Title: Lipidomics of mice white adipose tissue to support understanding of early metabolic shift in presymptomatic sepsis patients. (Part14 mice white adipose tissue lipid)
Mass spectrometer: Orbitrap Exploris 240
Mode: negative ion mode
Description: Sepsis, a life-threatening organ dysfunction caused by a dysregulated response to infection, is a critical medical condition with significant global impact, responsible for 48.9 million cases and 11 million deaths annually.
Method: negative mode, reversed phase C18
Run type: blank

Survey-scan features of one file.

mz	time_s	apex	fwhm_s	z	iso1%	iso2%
988.048	613	2.6e4	16	-	-	-
342.824	614	3.0e4	18	-	-	-
314.736	614	2.7e4	14	-	-	-
223.848	614	2.7e4	23	-	-	-
458.861	614	2.6e4	48	-	-	-
1095.217	614	2.6e4	5	-	-	-
254.917	615	2.4e4	21	-	-	-
808.036	616	2.4e4	7	-	-	-
367.907	617	2.7e4	15	-	-	-
587.836	617	2.5e4	11	-	-	-
460.875	618	2.9e4	3	-	-	-
563.832	618	2.3e4	5	-	-	-
441.892	619	2.8e4	6	-	-	-
308.936	619	3.1e4	34	-	-	-
447.972	619	2.7e4	46	-	-	-
560.886	620	2.5e4	38	-	-	-
952.235	621	4.0e4	17	-	-	-
712.774	621	2.9e4	44	-	-	-
836.778	622	2.9e4	29	-	-	-
243.947	622	2.5e4	7	-	-	-
307.856	624	2.7e4	23	-	-	-
670.028	625	3.2e4	42	-	-	-
238.932	625	2.5e4	24	-	-	-
810.036	625	2.4e4	13	-	-	-
563.832	625	2.4e4	17	-	-	-
241.758	625	2.4e4	41	-	-	-
1143.086	627	2.8e4	14	-	-	-
437.848	627	2.5e4	13	-	-	-
736.015	627	2.4e4	7	-	-	-
1099.214	627	3.6e4	13	1	51	-
1029.251	627	2.8e4	6	-	-	-
530.867	627	2.4e4	5	-	-	-
634.760	629	3.7e4	16	-	-	-
1124.170	629	3.3e4	7	1	81	74
420.068	629	2.7e4	22	-	-	-
1142.086	629	4.1e4	13	-	-	-
436.877	630	3.0e4	74	-	-	-
443.831	630	2.9e4	29	-	-	-
390.872	630	2.5e4	27	-	-	-
1098.215	631	5.8e4	14	-	-	-
1110.107	631	4.9e4	15	-	-	-
379.156	631	2.4e4	9	-	-	-
1144.086	632	3.5e4	9	-	-	-
223.848	632	2.8e4	17	-	-	-
564.829	632	2.7e4	48	-	-	-
243.947	633	2.5e4	17	-	-	-
306.859	635	2.7e4	16	-	-	-
213.870	637	3.4e4	49	-	-	-
693.790	637	2.9e4	24	-	-	-
790.782	637	2.4e4	3	-	-	-
254.917	639	2.5e4	15	-	-	-
508.816	639	3.4e4	22	-	-	-
712.838	639	2.5e4	18	-	-	-
331.979	639	2.5e4	7	-	-	-
768.791	640	4.8e4	36	-	-	-
389.891	640	4.7e4	11	-	-	-
227.495	640	3.6e4	10	-	-	-
573.790	640	3.2e4	11	-	-	-
506.133	640	3.2e4	27	-	-	-
491.830	640	2.9e4	51	-	-	-
662.996	640	2.9e4	9	-	-	-
258.916	640	2.9e4	12	-	-	-
356.911	640	2.9e4	23	-	-	-
336.930	640	2.6e4	10	-	-	-
234.912	640	2.5e4	64	-	-	-
521.846	641	2.4e4	34	-	-	-
616.839	643	2.7e4	6	-	-	-
641.777	644	2.5e4	9	-	-	-
515.115	644	2.4e4	3	-	-	-
281.950	645	3.2e4	98	-	-	-
573.789	646	3.0e4	3	-	-	-
500.141	647	2.9e4	49	-	-	-
208.936	647	2.8e4	32	-	-	-
810.035	647	2.7e4	22	-	-	-
361.889	647	2.4e4	19	-	-	-
221.852	647	2.4e4	7	-	-	-
736.017	648	2.9e4	15	-	-	-
400.783	648	2.7e4	37	-	-	-
808.038	648	2.5e4	18	-	-	-
454.134	648	2.4e4	32	-	-	-
434.890	648	2.3e4	13	-	-	-
212.911	649	5.9e4	8	-	-	-
200.859	649	5.9e4	5	-	-	-
659.999	649	3.5e4	30	-	-	-
1115.141	649	2.6e4	6	-	-	-
274.960	650	3.0e4	14	-	-	-
635.760	650	2.5e4	15	-	-	-
293.884	650	2.3e4	37	-	-	-
244.849	651	2.6e4	5	-	-	-
598.007	651	2.6e4	20	-	-	-
448.100	651	2.5e4	8	-	-	-
445.109	651	2.3e4	10	-	-	-
443.831	654	2.4e4	20	-	-	-
732.177	655	3.4e4	26	-	-	-
306.919	655	3.1e4	109	-	-	-
503.066	655	2.4e4	48	-	-	-
634.760	655	2.7e4	10	-	-	-
262.893	655	2.5e4	23	-	-	-
625.803	656	4.9e4	61	-	-	-
581.140	656	3.2e4	13	-	-	-
514.833	656	2.7e4	36	-	-	-
275.879	656	2.6e4	13	-	-	-
577.084	656	2.4e4	3	-	-	-
504.863	657	2.5e4	17	-	-	-
716.777	658	3.0e4	8	-	-	-
1026.253	658	2.5e4	7	-	-	-
311.875	658	2.4e4	6	-	-	-
621.789	658	2.6e4	22	-	-	-
734.018	658	2.5e4	28	-	-	-
307.856	658	2.4e4	22	-	-	-
588.820	659	2.5e4	10	-	-	-
748.744	660	3.1e4	56	-	-	-
617.226	660	2.7e4	51	-	-	-
686.772	660	3.2e4	29	-	-	-
253.827	660	2.7e4	5	-	-	-
551.800	661	3.5e4	31	-	-	-
806.195	662	2.9e4	5	-	-	-
305.900	662	2.4e4	53	-	-	-
634.821	662	2.4e4	7	-	-	-
693.791	662	2.9e4	22	-	-	-
462.879	663	2.5e4	27	-	-	-
661.997	664	4.0e4	61	-	-	-
712.774	664	3.0e4	15	-	-	-
573.788	664	2.6e4	13	-	-	-
530.867	664	2.4e4	12	-	-	-
361.889	665	3.8e4	8	-	-	-
371.841	665	2.6e4	13	-	-	-
241.883	666	3.0e4	25	-	-	-
736.016	666	2.8e4	15	-	-	-
342.051	668	3.6e4	14	-	-	-
441.892	668	2.7e4	9	-	-	-
560.819	668	3.5e4	16	-	-	-
631.818	668	3.2e4	33	-	-	-
411.881	668	3.0e4	53	-	-	-
367.907	668	2.6e4	11	-	-	-
203.845	669	4.8e4	7	-	-	-
460.875	669	2.4e4	13	-	-	-
514.833	670	3.0e4	23	-	-	-
479.800	670	2.3e4	16	-	-	-
628.806	670	3.7e4	125	-	-	-
280.825	671	2.4e4	27	-	-	-
204.957	672	2.8e4	38	-	-	-
556.815	672	2.5e4	24	-	-	-
319.889	673	3.7e4	23	-	-	-
203.978	673	3.2e4	20	-	-	-
621.788	673	2.4e4	12	-	-	-
298.156	674	2.3e4	6	-	-	-
395.908	674	4.0e4	81	-	-	-
712.837	674	2.7e4	34	-	-	-
328.881	674	2.6e4	21	-	-	-
836.778	675	2.5e4	20	-	-	-
308.936	675	2.3e4	3	-	-	-
569.846	676	3.1e4	96	-	-	-
281.854	676	2.3e4	54	-	-	-
275.879	676	2.8e4	15	-	-	-
236.759	676	2.4e4	11	-	-	-
280.941	676	2.4e4	9	-	-	-
253.773	676	2.3e4	34	-	-	-
506.132	676	2.3e4	24	-	-	-
221.850	677	3.0e4	36	-	-	-
274.960	677	2.8e4	38	-	-	-
651.104	677	2.5e4	10	-	-	-
355.855	677	2.5e4	34	-	-	-
576.174	677	2.4e4	10	-	-	-
755.761	678	3.2e4	67	-	-	-
525.866	678	2.8e4	32	-	-	-
880.214	679	2.8e4	15	-	-	-
238.858	679	2.5e4	12	-	-	-
443.831	679	2.4e4	19	-	-	-
462.879	680	2.4e4	3	-	-	-
790.782	680	2.3e4	10	-	-	-
560.886	682	2.3e4	9	-	-	-
479.800	682	2.4e4	6	-	-	-
774.808	683	3.6e4	151	-	-	-
603.809	684	3.3e4	22	-	-	-
706.758	684	2.5e4	9	-	-	-
589.833	684	2.5e4	3	-	-	-
293.884	684	2.4e4	11	-	-	-
508.817	684	2.3e4	7	-	-	-
329.085	684	2.7e4	8	-	-	-
508.122	684	2.6e4	13	-	-	-
243.947	684	2.4e4	30	-	-	-
258.916	685	2.7e4	8	-	-	-
670.028	686	3.0e4	35	-	-	-
517.834	686	2.7e4	14	-	-	-
280.905	686	2.7e4	21	-	-	-
312.856	686	2.5e4	11	-	-	-
460.876	687	2.5e4	4	-	-	-
437.848	687	2.3e4	36	-	-	-
362.940	688	3.3e4	19	-	-	-
617.226	689	3.3e4	17	-	-	-
241.758	689	2.8e4	34	-	-	-
256.940	689	2.3e4	8	-	-	-
564.829	689	2.9e4	40	-	-	-
361.889	689	2.8e4	33	-	-	-
693.791	690	3.5e4	13	-	-	-
411.881	690	3.2e4	19	-	-	-
563.832	690	3.0e4	15	-	-	-
491.359	692	3.8e4	8	-	-	-
280.825	692	2.4e4	22	-	-	-
